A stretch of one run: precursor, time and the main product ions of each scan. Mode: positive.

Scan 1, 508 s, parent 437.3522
165.0894(962)
213.0578(796)
224.8862(851)
230.0848(962)
245.0641(999)
269.1430(962)
289.2577(833)
304.2619(777)
321.1737(870)
326.2689(870)
329.8373(962)
338.6564(870)
365.3553(962)
367.2636(962)
382.3619(758)
382.7356(888)
401.3485(888)
408.2392(758)
415.0223(851)
427.4386(851)
431.2405(758)
435.3706(814)

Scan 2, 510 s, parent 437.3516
191.1016(872)
203.1795(999)
219.0690(672)
228.2501(672)
234.8973(799)
247.0933(672)
273.2264(672)
321.1701(981)
340.1816(909)
351.0883(835)
354.7033(890)
362.3299(708)
371.1502(708)
372.1597(799)
388.8528(909)
392.9566(817)
402.4177(854)
406.2151(963)
409.2370(817)
411.2160(708)
412.4882(799)
435.3346(909)

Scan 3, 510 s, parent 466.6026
163.0679(509)
199.1770(391)
232.1300(400)
242.2853(999)
273.1277(536)
282.1334(318)
300.7660(481)
322.1802(681)
412.2054(436)
463.2719(409)
464.2061(427)

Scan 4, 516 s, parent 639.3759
451.2129(252)
452.2144(317)
461.2340(178)
465.2265(332)
466.2359(535)
467.2314(199)
492.2130(380)
493.2568(304)
494.2655(241)
503.2405(218)
504.2486(275)
521.2542(638)
522.2580(231)
523.2311(212)
537.2479(426)
538.2578(999)
539.2641(382)
547.2333(273)
548.2452(365)
549.2455(204)
565.2399(355)
566.2530(638)

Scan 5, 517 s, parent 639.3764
451.2118(431)
452.2162(253)
465.2254(373)
466.2368(515)
467.2409(141)
477.2573(160)
492.2128(176)
493.2556(423)
494.2635(344)
503.2422(371)
504.2443(224)
521.2545(379)
522.2587(320)
523.2341(206)
526.2552(152)
537.2505(194)
538.2554(999)
539.2578(265)
547.2317(282)
548.2432(166)
565.2438(707)
566.2471(253)

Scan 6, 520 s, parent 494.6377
125.1487(249)
215.0260(203)
220.9330(212)
242.2869(207)
243.2481(203)
251.0506(189)
253.7760(207)
260.1208(207)
270.3163(272)
272.3225(189)
288.9214(428)
324.1049(189)
356.9031(193)
357.9453(244)
363.1448(207)
381.2964(189)
461.4105(203)
463.2675(198)
476.3762(281)
491.3827(999)
492.3848(769)
492.6756(203)

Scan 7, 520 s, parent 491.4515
136.0910(645)
200.9673(481)
242.2807(708)
265.1779(569)
270.3131(455)
284.2862(619)
288.9240(999)
306.1776(468)
307.0522(455)
311.9959(569)
393.1894(582)
429.6838(556)
488.5717(518)
489.2982(531)
489.3568(632)

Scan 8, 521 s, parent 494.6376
162.1339(192)
226.9508(338)
242.2837(192)
270.3187(211)
288.9240(558)
330.6653(202)
343.1278(230)
358.1522(239)
362.9209(197)
379.1270(230)
380.3330(258)
393.1086(249)
397.3475(192)
410.0584(220)
424.1900(230)
436.1471(220)
470.8238(202)
478.2498(234)
491.3807(999)
492.3863(708)
492.9006(258)
493.0155(249)

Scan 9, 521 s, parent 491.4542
110.1039(569)
112.9939(569)
194.8696(500)
234.0622(638)
242.2490(638)
242.2831(999)
244.2173(500)
250.2470(638)
261.1263(513)
270.3072(791)
290.9625(652)
369.2186(569)
391.3721(513)
392.2112(527)
399.1426(624)
401.1689(680)
409.2005(624)
411.7002(763)
433.2551(541)
447.8660(555)
489.2359(596)
489.3943(513)

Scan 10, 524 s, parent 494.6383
165.1606(245)
177.1136(276)
196.0796(313)
200.1467(260)
210.1191(308)
226.9492(282)
256.1237(260)
256.8822(245)
271.2819(255)
271.9017(239)
278.9994(260)
288.9199(999)
313.8822(234)
314.8419(229)
322.2617(239)
356.9191(266)
366.6680(292)
373.2133(255)
380.8565(266)
386.6692(245)
408.2182(229)
491.3773(494)

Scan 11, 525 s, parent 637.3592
226.9512(101)
362.9250(65)
491.2432(384)
492.2486(235)
501.2281(185)
502.2331(85)
505.2560(92)
506.2693(92)
507.2716(105)
521.2185(60)
533.2542(67)
535.2357(76)
550.2553(999)
551.2599(477)
551.3262(74)
552.2618(186)
563.2308(204)
564.2320(136)
565.2309(69)
566.2890(58)
577.2509(57)
610.2724(62)

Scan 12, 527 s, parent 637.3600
491.2446(310)
492.2485(106)
501.2270(133)
502.2323(69)
505.2636(55)
506.2658(30)
519.2314(32)
535.2328(106)
536.2376(49)
550.2587(999)
551.2608(348)
552.2616(86)
563.2288(158)
564.2335(70)
577.2421(50)

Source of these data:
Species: Cyanobacteria
Instrument: maXis
Preparation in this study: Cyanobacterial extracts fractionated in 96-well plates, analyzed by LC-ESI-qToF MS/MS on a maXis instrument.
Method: LC-ESI-qToF MS/MS, maXis
Dataset: Cyanobacteria
